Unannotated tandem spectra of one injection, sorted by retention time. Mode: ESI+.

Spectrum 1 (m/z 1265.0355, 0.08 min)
644.0083 / 100
645.0166 / 18
646.0133 / 12
337.1004 / 9
863.7159 / 7
885.2670 / 4
706.6192 / 4
1082.6976 / 4
1044.7218 / 3
1079.5106 / 3
645.9333 / 3

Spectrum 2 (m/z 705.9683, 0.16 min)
644.0122 / 100
705.9772 / 13
645.0142 / 11
685.9702 / 5
602.0057 / 4
587.9521 / 4
418.9128 / 3
645.8955 / 3
416.8660 / 3
573.4596 / 3
516.9392 / 3
643.8664 / 3
510.8048 / 3
518.0118 / 2

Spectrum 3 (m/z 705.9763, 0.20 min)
644.0103 / 100
645.0132 / 16
705.9792 / 12
602.0172 / 7
685.9625 / 2

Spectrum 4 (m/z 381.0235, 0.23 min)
381.0245 / 100
203.0524 / 70
199.9931 / 10
337.0291 / 8
255.0326 / 5
269.0533 / 3
309.0035 / 3
353.0284 / 3
338.0359 / 3
80.9496 / 3
202.8662 / 3
221.0569 / 3
162.9856 / 2
268.8719 / 2

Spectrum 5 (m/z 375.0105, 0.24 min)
375.0135 / 100
191.0383 / 20
80.9483 / 15
285.0194 / 11
331.0436 / 10
287.0540 / 6
215.9631 / 5
131.0478 / 5
244.8699 / 5
347.0092 / 4
258.9977 / 4
134.0189 / 4
193.9404 / 4
256.0457 / 4

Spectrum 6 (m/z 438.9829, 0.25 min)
403.0075 / 100
381.0241 / 16
404.0067 / 11
396.9936 / 7
390.9766 / 4
199.9960 / 4
382.0253 / 4
405.0096 / 4
222.8934 / 4
206.8882 / 3
337.0370 / 2
255.0305 / 2

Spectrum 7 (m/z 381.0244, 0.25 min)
203.0521 / 100
381.0226 / 68
199.9907 / 11
337.0377 / 9
204.0567 / 7
214.8943 / 6
255.0338 / 5
335.0154 / 5
323.0186 / 5
80.9493 / 5
221.0610 / 4
226.0073 / 3
164.9285 / 3
200.0390 / 3

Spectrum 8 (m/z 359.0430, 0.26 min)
359.0426 / 100
269.0477 / 14
301.0373 / 5
204.0247 / 3
199.9909 / 3
255.0307 / 2
315.0536 / 2
138.0525 / 2
257.0490 / 2
226.0066 / 1
270.0544 / 1
287.0594 / 1
191.0422 / 1
227.0136 / 1

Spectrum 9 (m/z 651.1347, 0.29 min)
315.0793 / 100
359.0432 / 66
651.1351 / 31
316.0841 / 9
360.0426 / 6
317.0881 / 3
381.0224 / 3
269.0467 / 3
203.0537 / 2

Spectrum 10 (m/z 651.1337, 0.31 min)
315.0807 / 100
359.0443 / 54
651.1334 / 29
316.0812 / 8
360.0448 / 7
337.0602 / 3
203.0578 / 3
269.0495 / 3
317.0820 / 3
381.0256 / 2
403.0136 / 2

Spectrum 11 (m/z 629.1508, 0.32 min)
337.0612 / 100
315.0800 / 14
338.0627 / 11
629.1470 / 7
339.0621 / 3
353.0273 / 2

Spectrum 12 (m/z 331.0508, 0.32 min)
331.0528 / 100
287.0531 / 28
243.0673 / 15
269.0427 / 13
225.0542 / 13
207.0437 / 12
305.0659 / 10
182.0140 / 7
201.0553 / 6
270.0484 / 6
261.0766 / 6
245.0453 / 5
304.9985 / 5
135.0036 / 5

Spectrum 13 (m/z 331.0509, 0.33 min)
331.0523 / 100
287.0537 / 19
305.0667 / 16
243.0668 / 15
225.0521 / 10
199.0739 / 6
261.0708 / 5
269.0443 / 5
211.0744 / 5
269.1255 / 4
218.1366 / 4
207.0462 / 4
144.0291 / 4
168.9373 / 4

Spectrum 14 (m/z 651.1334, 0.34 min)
315.0808 / 100
359.0442 / 71
651.1352 / 37
316.0839 / 19
337.0620 / 10
269.0542 / 9
360.0577 / 4
403.0069 / 3
375.0063 / 3
257.0774 / 2
317.0789 / 2
182.0400 / 2

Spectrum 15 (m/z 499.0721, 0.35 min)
331.0454 / 100
287.0539 / 37
349.0506 / 35
243.0621 / 28
305.0686 / 21
225.0551 / 16
332.0495 / 16
333.0486 / 9
350.0628 / 7
251.0350 / 7
260.9927 / 6
256.0302 / 6
162.0487 / 6
269.0378 / 6

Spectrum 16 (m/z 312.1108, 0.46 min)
150.0594 / 100
118.0527 / 81
132.1033 / 78
192.0696 / 73
276.0970 / 66
133.0320 / 53
146.0645 / 52
257.0773 / 51
158.2000 / 39
232.0835 / 39
86.0984 / 35
294.1060 / 34
277.0914 / 31
206.8904 / 30

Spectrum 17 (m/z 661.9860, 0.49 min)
659.9846 / 100
622.0354 / 87
315.0827 / 38
381.0293 / 13
375.0034 / 11
403.0070 / 11
529.0410 / 11
583.4262 / 11
180.0149 / 9
528.0447 / 9
357.0832 / 9
622.4114 / 9
480.0157 / 9
527.0901 / 8

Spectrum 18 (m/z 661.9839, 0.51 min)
659.9867 / 100
622.0284 / 64
368.9947 / 15
456.0223 / 10
651.2991 / 10
571.0120 / 9
358.0875 / 8
409.0299 / 8
470.0381 / 8
242.0845 / 8
473.9994 / 7
376.0338 / 7
386.9981 / 7
376.1580 / 6

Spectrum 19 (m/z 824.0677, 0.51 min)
644.0105 / 100
203.0522 / 42
645.0213 / 13
152.0321 / 11
764.0141 / 10
203.0218 / 9
205.0495 / 9
557.5254 / 8
315.1029 / 8
631.9763 / 8
644.9753 / 8
667.1106 / 8
626.9000 / 8
312.8677 / 7

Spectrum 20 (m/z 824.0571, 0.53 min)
644.0059 / 100
203.0509 / 60
645.0182 / 26
359.9590 / 11
609.0763 / 11
472.9810 / 10
310.9896 / 8
631.0107 / 8
539.0290 / 7
644.0865 / 7
203.0082 / 6
599.4424 / 6
436.9918 / 6
432.1621 / 6

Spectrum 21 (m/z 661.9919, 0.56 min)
659.9886 / 100
622.0308 / 53
315.0814 / 39
375.0064 / 26
381.0162 / 16
641.0003 / 11
390.9771 / 10
661.9834 / 10
434.9760 / 10
211.0722 / 9
371.0421 / 9
621.9665 / 9
190.9774 / 9
369.0007 / 8

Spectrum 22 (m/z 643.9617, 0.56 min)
353.0275 / 100
248.2163 / 22
529.0504 / 22
580.8917 / 17
546.8185 / 16
466.9713 / 15
527.9093 / 13
414.8347 / 13
203.0484 / 12
355.0346 / 12
602.0272 / 12
507.0352 / 11
562.0132 / 11
546.9764 / 11

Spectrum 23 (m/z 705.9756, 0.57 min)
644.0082 / 100
705.9755 / 25
645.0086 / 21
203.0525 / 11
393.9606 / 11
528.0852 / 10
533.9113 / 8
650.0471 / 8
551.4006 / 8
574.9929 / 8
353.0370 / 7
634.8541 / 7
557.0533 / 6
645.8212 / 6

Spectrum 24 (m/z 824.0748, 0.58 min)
644.0141 / 100
203.0561 / 22
645.0104 / 21
788.7238 / 6
363.1053 / 6
317.0393 / 5
203.0218 / 5
646.0701 / 5
669.0836 / 5
315.0779 / 4
540.0112 / 4
704.9789 / 4
450.9190 / 4
743.5379 / 4

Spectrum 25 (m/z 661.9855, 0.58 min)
659.9870 / 100
622.0297 / 61
661.9902 / 22
477.9987 / 13
348.0138 / 11
257.0729 / 11
316.0822 / 10
424.9042 / 10
403.0162 / 10
589.2859 / 9
658.9742 / 9
369.0125 / 9
315.0732 / 8
375.0152 / 8

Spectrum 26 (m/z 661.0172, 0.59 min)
315.0791 / 100
359.0463 / 94
622.0372 / 82
589.1561 / 73
383.0392 / 45
386.8774 / 42
516.9479 / 42
331.0591 / 39
522.1170 / 39
390.2585 / 37
503.0340 / 36
661.0192 / 36
459.0570 / 33
410.0664 / 31

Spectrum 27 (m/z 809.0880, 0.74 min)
644.0160 / 100
188.0685 / 19
645.0165 / 14
231.0731 / 11
646.0261 / 11
187.0581 / 10
771.9487 / 10
790.1839 / 9
480.0193 / 9
643.0011 / 9
616.9822 / 9
685.8075 / 9
455.0748 / 8
743.0099 / 7

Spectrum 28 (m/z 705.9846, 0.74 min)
644.0106 / 100
646.0154 / 13
645.0101 / 13
705.9843 / 10
644.9110 / 4
647.7159 / 3
650.0467 / 3
489.0817 / 3
606.9803 / 3
396.9906 / 3
648.3909 / 3
329.9581 / 3
376.0164 / 3
582.0254 / 3

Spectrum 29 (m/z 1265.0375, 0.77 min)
644.0130 / 100
210.0509 / 23
1102.9209 / 12
346.0169 / 10
1022.3676 / 9
295.9358 / 9
861.9486 / 8
643.9177 / 7
876.7910 / 7
1151.3002 / 6
332.8374 / 5
1091.8981 / 5

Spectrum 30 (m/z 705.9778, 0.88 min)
644.0121 / 100
645.0096 / 14
705.9830 / 12
643.9384 / 5
379.0117 / 3
458.8546 / 3
589.4457 / 3
84.0802 / 3
647.9431 / 3
491.9096 / 3
600.9435 / 3
615.9083 / 3
644.1212 / 2
524.6469 / 2

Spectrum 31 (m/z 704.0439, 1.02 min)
644.0103 / 100
645.0103 / 22
646.0264 / 4
370.0194 / 3
476.8455 / 2
86.1012 / 2
412.9576 / 2
488.7970 / 2
641.4998 / 2

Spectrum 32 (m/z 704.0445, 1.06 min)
644.0113 / 100
645.0149 / 13
643.9515 / 8
646.0409 / 4
283.9973 / 3
643.8073 / 3
477.9932 / 3
481.8681 / 3
602.0434 / 3
562.8140 / 2
644.9070 / 2
646.0087 / 2

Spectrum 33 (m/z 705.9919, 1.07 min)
644.0091 / 100
645.0142 / 15
705.9853 / 15
602.0201 / 7
643.8713 / 3
580.0239 / 3
643.6065 / 3
539.9677 / 3
646.0032 / 3
257.0774 / 3
644.0975 / 3
649.3541 / 3
542.8054 / 3
498.0205 / 3

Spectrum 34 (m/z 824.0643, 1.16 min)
644.0161 / 100
203.0532 / 38
644.9655 / 18
376.9745 / 14
638.0020 / 14
622.0345 / 13
566.1037 / 12
556.8946 / 10
602.0236 / 10
684.6809 / 10
484.9946 / 9
688.8100 / 9
745.6861 / 9
765.8268 / 9

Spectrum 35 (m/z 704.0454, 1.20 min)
644.0104 / 100
645.0210 / 17
602.0223 / 4
644.0961 / 3
643.9326 / 3
396.9661 / 2
506.9051 / 2
331.9483 / 2
603.7932 / 2
643.8915 / 2
644.4468 / 2

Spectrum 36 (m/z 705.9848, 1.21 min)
644.0090 / 100
645.0176 / 17
705.9940 / 11
646.0222 / 5
540.1251 / 3
498.7768 / 3
526.1802 / 3
512.9617 / 3
535.9147 / 3
643.9044 / 3
586.6190 / 2
526.7701 / 2
661.9139 / 2
641.5054 / 2

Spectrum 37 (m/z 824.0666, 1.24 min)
644.0101 / 100
203.0546 / 18
645.0392 / 11
766.6599 / 10
727.8428 / 8
481.9362 / 8
645.0063 / 8
466.9512 / 7
188.0637 / 7
162.0493 / 7
173.0821 / 7
642.0384 / 7
543.0631 / 7
645.9452 / 7

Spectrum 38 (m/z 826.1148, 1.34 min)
622.0307 / 100
205.0979 / 45
644.0125 / 45
188.0724 / 42
623.0306 / 28
203.0544 / 27
218.0935 / 8
136.0472 / 8
189.0703 / 8
406.0296 / 7
538.9061 / 7
624.0508 / 7
675.7895 / 7
270.9733 / 7

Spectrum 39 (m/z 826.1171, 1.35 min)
622.0280 / 100
205.0981 / 40
188.0717 / 15
644.0130 / 15
623.0312 / 14
206.1032 / 5
624.0424 / 2
540.0052 / 2
203.0559 / 2
558.0130 / 2
331.9388 / 2

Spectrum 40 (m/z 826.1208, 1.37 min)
622.0298 / 100
188.0724 / 22
205.0988 / 22
623.0381 / 17
644.0133 / 8
624.0394 / 5
189.0750 / 3
132.0800 / 3
203.0489 / 3
142.0646 / 3
455.9973 / 2
622.9605 / 2
206.1002 / 2

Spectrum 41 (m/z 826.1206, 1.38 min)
622.0276 / 100
205.0970 / 35
188.0707 / 19
623.0285 / 17
644.0081 / 6
203.0516 / 5
206.1001 / 4
249.0657 / 3
621.9565 / 3
189.0743 / 3
624.0396 / 2

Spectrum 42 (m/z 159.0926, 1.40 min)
159.0928 / 100
132.0773 / 23

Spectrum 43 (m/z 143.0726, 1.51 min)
143.0743 / 100
84.9626 / 37
117.0720 / 12
113.9679 / 11
126.0915 / 9

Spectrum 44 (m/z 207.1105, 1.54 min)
189.0736 / 100
147.0629 / 28
190.0762 / 19
188.0713 / 16
146.0626 / 7
160.0896 / 5
118.0673 / 4
119.0666 / 4
116.0626 / 3
159.0893 / 3
161.0792 / 3
115.0547 / 2
145.0845 / 2

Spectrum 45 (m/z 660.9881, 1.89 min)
593.4818 / 100
314.9906 / 80
410.9573 / 80
450.8006 / 80
622.0241 / 80
300.8968 / 75
404.9080 / 68
350.9788 / 57
361.0093 / 52
515.8374 / 52
562.8469 / 50
436.9240 / 45
243.0672 / 41
396.9927 / 41

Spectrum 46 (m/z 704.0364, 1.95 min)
644.0093 / 100
645.0109 / 15
586.9030 / 3
584.9526 / 3
308.9086 / 3
625.3176 / 3
693.3462 / 3
163.0243 / 2
583.8589 / 2
646.0233 / 2
590.7725 / 2
542.7542 / 2

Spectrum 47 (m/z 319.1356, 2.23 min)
319.1374 / 100
317.2081 / 15
207.0577 / 8
311.9772 / 8
260.1212 / 7
138.0576 / 7
151.0095 / 7
196.9928 / 7
276.1837 / 6
317.1515 / 6
212.1098 / 6
254.1215 / 6
261.1368 / 6
283.1131 / 6

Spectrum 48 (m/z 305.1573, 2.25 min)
305.1567 / 100
199.0335 / 11
263.1294 / 10
177.0087 / 8
247.0589 / 7
215.1184 / 7
196.9546 / 6
263.9237 / 5
264.9147 / 4
283.0411 / 4

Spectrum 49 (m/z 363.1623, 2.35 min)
363.1633 / 100
305.1549 / 8
80.9498 / 6
149.0311 / 5
214.0052 / 5
361.2470 / 4
312.0056 / 4
273.0570 / 4
339.8769 / 3
125.9973 / 3
240.1069 / 3
280.9999 / 2
294.0652 / 2

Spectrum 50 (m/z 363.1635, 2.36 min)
363.1621 / 100
361.2321 / 6
111.1198 / 6
250.8501 / 5
149.0240 / 5
326.9811 / 5
130.0498 / 4
284.0453 / 4
323.7009 / 4
326.1858 / 4
345.2862 / 4
324.1412 / 3
236.9671 / 3
324.8494 / 3

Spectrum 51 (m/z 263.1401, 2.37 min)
263.1406 / 100
85.0305 / 18
173.0380 / 10
83.0234 / 9
132.0118 / 8
219.9716 / 8
116.0669 / 7
163.0076 / 7
247.0936 / 7
123.0830 / 6
245.0952 / 6

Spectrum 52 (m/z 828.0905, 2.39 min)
828.0875 / 100
129.1017 / 24
240.1300 / 11
762.3687 / 10
786.2292 / 10
745.3881 / 10
819.1765 / 10
807.7460 / 9
187.1417 / 9
240.0974 / 9
712.0395 / 9
824.9163 / 9
106.0516 / 9
770.1349 / 9

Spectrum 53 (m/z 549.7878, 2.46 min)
549.7872 / 100
110.0722 / 28
296.1485 / 17
324.1486 / 16
175.1216 / 5
316.1305 / 4
488.3187 / 4
481.2576 / 4
216.1060 / 4
158.0871 / 3
254.1525 / 3
297.1453 / 3
114.1044 / 3
325.1474 / 3

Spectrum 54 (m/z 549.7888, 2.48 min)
549.7875 / 100
110.0729 / 15
296.1524 / 13
159.0922 / 8
175.1202 / 5
324.1384 / 5
111.0735 / 4
297.1533 / 4
288.1338 / 4
541.2764 / 3
325.1478 / 3
306.1243 / 3
384.2599 / 3
316.1252 / 3

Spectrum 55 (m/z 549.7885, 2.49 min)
549.7855 / 100
110.0733 / 19
296.1534 / 9
324.1460 / 7
288.1359 / 5
357.1355 / 5
160.0975 / 5
360.2066 / 5
159.0902 / 4
544.2398 / 4
288.1787 / 3
295.1795 / 3
325.1236 / 3
470.2172 / 3

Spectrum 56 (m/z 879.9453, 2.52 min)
274.0916 / 100
292.1017 / 57
204.0858 / 56
186.0768 / 34
173.1298 / 30
879.9499 / 24
763.8975 / 21
766.4003 / 21
275.0914 / 20
126.0545 / 19
138.0561 / 18
197.0463 / 18
807.4150 / 16
691.6214 / 13

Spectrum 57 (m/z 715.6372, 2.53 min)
201.1260 / 100
715.6340 / 72
607.6587 / 59
173.1270 / 54
519.7899 / 53
626.6732 / 50
254.1488 / 48
274.0948 / 42
292.1025 / 42
228.1312 / 38
491.7800 / 35
455.7527 / 34
520.2822 / 34
197.1273 / 32

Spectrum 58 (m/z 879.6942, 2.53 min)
274.0941 / 100
292.1021 / 36
173.1293 / 31
186.0775 / 23
121.0259 / 21
608.3286 / 19
807.4186 / 18
317.2222 / 18
275.0909 / 17
766.6558 / 17
204.0856 / 17
763.3990 / 16
275.1095 / 16
764.3961 / 16

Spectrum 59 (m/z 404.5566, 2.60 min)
288.2032 / 100
251.1498 / 46
401.2888 / 39
173.1309 / 36
175.1196 / 36
271.1737 / 34
159.0945 / 28
252.1513 / 27
324.1469 / 27
102.0577 / 23
374.6942 / 23
361.1888 / 22
166.0615 / 19
398.8848 / 18

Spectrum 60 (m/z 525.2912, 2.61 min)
525.2881 / 100
173.1279 / 10
483.0276 / 9
447.9020 / 9
473.9888 / 9
264.0574 / 8
269.1295 / 8
337.0418 / 8
523.2543 / 8
313.0048 / 8
189.0341 / 7
356.8737 / 7
413.8149 / 7
333.1872 / 7

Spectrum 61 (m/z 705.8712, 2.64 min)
644.0113 / 100
645.0201 / 15
491.2787 / 12
126.0575 / 8
702.3666 / 7
662.1741 / 7
284.1662 / 6
274.0904 / 6
83.0214 / 5
702.8260 / 5
523.2580 / 5
672.3807 / 5
497.2943 / 5
425.0670 / 5

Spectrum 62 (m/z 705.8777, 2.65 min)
644.0165 / 100
645.0330 / 18
292.1032 / 15
455.7636 / 12
274.0916 / 9
173.1296 / 7
142.0708 / 6
201.1270 / 6
300.2125 / 6
295.1337 / 5
607.6733 / 5
296.1980 / 4
204.0828 / 4
529.0508 / 4

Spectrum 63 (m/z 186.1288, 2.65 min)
163.1148 / 100
181.1243 / 38
186.1292 / 24
75.0271 / 24
145.1056 / 17
89.0423 / 12
183.1409 / 8
80.0194 / 8
137.1331 / 7
144.9988 / 6
164.1183 / 5
79.0219 / 5
170.0616 / 4
125.1114 / 4

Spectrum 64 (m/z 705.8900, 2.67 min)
644.0079 / 100
645.0142 / 19
201.1207 / 12
586.6843 / 12
204.0908 / 11
597.2812 / 11
292.1039 / 10
590.2366 / 9
613.9898 / 8
520.2828 / 8
650.6839 / 8
545.7210 / 7
456.2537 / 7
205.1055 / 7

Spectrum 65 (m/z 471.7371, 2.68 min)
86.0987 / 100
132.1015 / 60
297.1517 / 18
173.1277 / 13
324.1422 / 11
245.1875 / 10
296.1492 / 10
306.1182 / 9
130.0656 / 9
110.0713 / 8
298.0754 / 8
111.0753 / 8
383.1907 / 8
152.0808 / 7

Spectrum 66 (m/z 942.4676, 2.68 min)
942.4728 / 100
453.1901 / 21
317.2037 / 20
278.1282 / 18
324.1416 / 17
564.7497 / 12
708.7764 / 11
130.0634 / 11
730.0367 / 10
843.8875 / 10
80.9484 / 9
410.2084 / 9
199.1494 / 9
485.1857 / 9

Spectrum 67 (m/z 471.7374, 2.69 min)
86.0985 / 100
132.1008 / 46
245.1847 / 23
397.1811 / 23
130.0636 / 13
296.1485 / 11
349.6513 / 9
324.1447 / 9
453.3433 / 9
332.2156 / 8
110.0736 / 7
288.1247 / 7
289.9099 / 7
383.6913 / 7

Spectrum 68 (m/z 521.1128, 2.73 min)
521.1099 / 100
345.0815 / 30
347.0777 / 27
435.0600 / 10
252.7986 / 10
338.8406 / 8
318.1479 / 8
518.1154 / 8
257.0638 / 7
422.0901 / 7
234.0489 / 7
327.0713 / 6
374.1401 / 6
109.0422 / 5

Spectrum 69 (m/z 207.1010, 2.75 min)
207.0990 / 100
124.9924 / 8
181.1201 / 8

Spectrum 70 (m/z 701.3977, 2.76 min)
644.0097 / 100
701.3983 / 40
645.0133 / 16
553.3465 / 5
513.9199 / 5
360.1115 / 4
665.6046 / 4
229.9876 / 4
428.2467 / 4
664.8414 / 3
316.9763 / 3
685.9816 / 3
226.9921 / 3
368.8216 / 3

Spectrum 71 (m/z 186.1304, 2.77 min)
163.1163 / 100
145.1040 / 25
127.0945 / 19
75.0284 / 16
181.1284 / 14
128.0961 / 10
84.9624 / 9
78.0064 / 6
125.0645 / 6
145.9284 / 5
165.1148 / 5
172.9935 / 5
144.9912 / 5
182.1242 / 4

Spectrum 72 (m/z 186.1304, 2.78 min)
163.1160 / 100
181.1267 / 54
145.1033 / 42
127.0952 / 30
186.1306 / 21
164.1194 / 15
182.1353 / 8
84.9576 / 5
89.0419 / 5
161.9630 / 4
165.0979 / 4
182.1113 / 4
145.0741 / 3
123.1151 / 3

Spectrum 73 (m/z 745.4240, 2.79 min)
745.4185 / 100
644.0370 / 20
527.0450 / 10
415.0255 / 9
524.8669 / 9
582.0056 / 9
610.8114 / 9
270.1479 / 9
282.9047 / 9
608.7366 / 9
293.1039 / 9
587.0033 / 9
684.0611 / 8
609.6525 / 8

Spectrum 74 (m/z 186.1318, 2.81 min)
163.1162 / 100
181.1261 / 29
127.0950 / 27
186.1317 / 16
145.1037 / 16
164.1159 / 7
93.0360 / 7
146.1076 / 5
144.9951 / 5
182.1288 / 5
97.0527 / 4
82.0018 / 3
121.0717 / 3
127.0641 / 3

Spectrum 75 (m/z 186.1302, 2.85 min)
163.1165 / 100
181.1252 / 65
75.0279 / 59
145.1052 / 40
186.1315 / 39
127.0947 / 38
146.1048 / 17
164.1197 / 13
163.0532 / 12
93.0358 / 11
79.0210 / 10
90.0434 / 10
116.9958 / 10
143.0932 / 9

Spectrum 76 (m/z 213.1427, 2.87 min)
213.1437 / 100
112.0383 / 10
181.0436 / 8
145.0386 / 8
180.0991 / 6
149.0957 / 6
195.1396 / 4

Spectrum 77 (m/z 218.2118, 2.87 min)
218.2127 / 100
166.9519 / 8
200.2010 / 6

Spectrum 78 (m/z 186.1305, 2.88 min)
163.1151 / 100
145.1044 / 60
127.0943 / 42
181.1297 / 21
89.0429 / 18
186.1337 / 15
164.1144 / 13
182.1270 / 11
181.0108 / 11
128.0943 / 10
75.0288 / 9
139.1157 / 8
153.0648 / 8
127.0554 / 6

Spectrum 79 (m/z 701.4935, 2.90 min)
701.4943 / 100
644.0076 / 82
645.0065 / 8
273.1204 / 6
496.2440 / 5
201.1218 / 5
418.7726 / 5
551.2131 / 4
597.0633 / 4
622.5385 / 4
317.1216 / 4
476.9237 / 4
499.1798 / 4
80.9488 / 4

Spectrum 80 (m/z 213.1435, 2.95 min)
213.1417 / 100
195.1341 / 15
197.1103 / 14
111.0440 / 11
145.0409 / 8
129.0493 / 6

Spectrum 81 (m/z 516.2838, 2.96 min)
516.2877 / 100
324.0789 / 25
144.0618 / 14
154.9437 / 14
325.0794 / 14
297.0677 / 12
361.0958 / 12
433.8653 / 12
377.9231 / 11
162.9789 / 10
87.0455 / 10
89.0622 / 10
157.1314 / 10
353.1730 / 10

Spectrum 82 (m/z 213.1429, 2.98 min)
213.1427 / 100
181.1197 / 8
197.1088 / 7
195.1281 / 5
111.0399 / 4
121.1007 / 4
196.1359 / 4
145.0383 / 3

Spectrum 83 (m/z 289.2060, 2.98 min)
121.0131 / 100
171.0152 / 81
223.1199 / 77
137.0089 / 66
153.0028 / 58
239.1173 / 51
173.0143 / 23
155.0159 / 22
265.0784 / 21
221.1068 / 19
224.1182 / 17
253.1482 / 17
172.0182 / 14
171.9986 / 14

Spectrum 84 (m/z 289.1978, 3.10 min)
153.0043 / 100
223.1180 / 96
121.0129 / 87
137.0078 / 79
171.0147 / 66
239.1124 / 50
240.1119 / 31
172.0159 / 17
224.1251 / 15
237.0931 / 15
211.1486 / 14
120.9663 / 13
253.1950 / 13
273.1432 / 12

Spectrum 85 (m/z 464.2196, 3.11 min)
464.2184 / 100
297.1249 / 24
404.2058 / 23
447.2404 / 23
288.1587 / 18
462.2517 / 11
203.0699 / 10
289.2147 / 10
271.1083 / 10
253.1983 / 9
269.1335 / 8
302.1316 / 7
441.0753 / 7
324.1027 / 7

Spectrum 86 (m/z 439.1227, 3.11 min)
439.1223 / 100
211.0710 / 15
123.0869 / 14
421.1081 / 12
100.1165 / 12
123.0610 / 11
252.9825 / 11
330.1311 / 11
290.9730 / 10
379.1513 / 10
420.1650 / 10
306.0999 / 10
335.1771 / 10
264.0858 / 9

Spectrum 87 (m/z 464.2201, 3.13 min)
464.2180 / 100
297.1238 / 42
298.1201 / 19
271.2071 / 13
447.2309 / 10
301.0831 / 8
206.2025 / 7
208.0688 / 7
337.2554 / 7
203.0725 / 7
263.0392 / 7
89.0636 / 6
142.9200 / 6
211.0914 / 6

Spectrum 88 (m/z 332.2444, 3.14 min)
332.2415 / 100
307.2134 / 33
171.0181 / 29
153.1279 / 26
137.0110 / 17
205.1054 / 14
153.0000 / 12
85.0280 / 11
315.1339 / 10
137.1242 / 9
201.1631 / 9
156.0220 / 9
256.1648 / 8
291.1614 / 8

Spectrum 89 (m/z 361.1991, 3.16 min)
361.2002 / 100
263.1625 / 92
219.1363 / 19
359.2120 / 19
313.1817 / 16
207.1002 / 15
246.0894 / 15
325.1873 / 15
343.1233 / 14
264.1719 / 13
211.1178 / 13
274.0464 / 13
120.9627 / 12
308.1767 / 12

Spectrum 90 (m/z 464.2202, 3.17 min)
464.2157 / 100
297.1251 / 32
299.1336 / 13
302.8040 / 12
427.1530 / 12
408.2225 / 12
370.1549 / 11
315.8072 / 11
211.1310 / 10
197.1210 / 10
346.1488 / 10
244.9095 / 9
316.1529 / 9
251.1853 / 9

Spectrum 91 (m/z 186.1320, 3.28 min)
163.1154 / 100
181.1262 / 37
127.0941 / 27
145.1048 / 22
186.1322 / 21
75.0285 / 11
164.1154 / 10
182.1276 / 5
128.0993 / 4
79.0226 / 4
77.0077 / 3
83.0862 / 3
89.0434 / 3
121.0689 / 3

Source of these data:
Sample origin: Homo sapiens
MS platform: maXis
Preparation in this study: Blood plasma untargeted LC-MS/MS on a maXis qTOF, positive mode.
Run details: clinical group: before antibiotics; method: LC-MS/MS positive mode maXis; treatment: probe drugs (omeprazole, dextromethorphan, caffeine, midazolam); material: blood plasma; time: 060 min after dosing
Title: INN - Drug Metabolism Blood
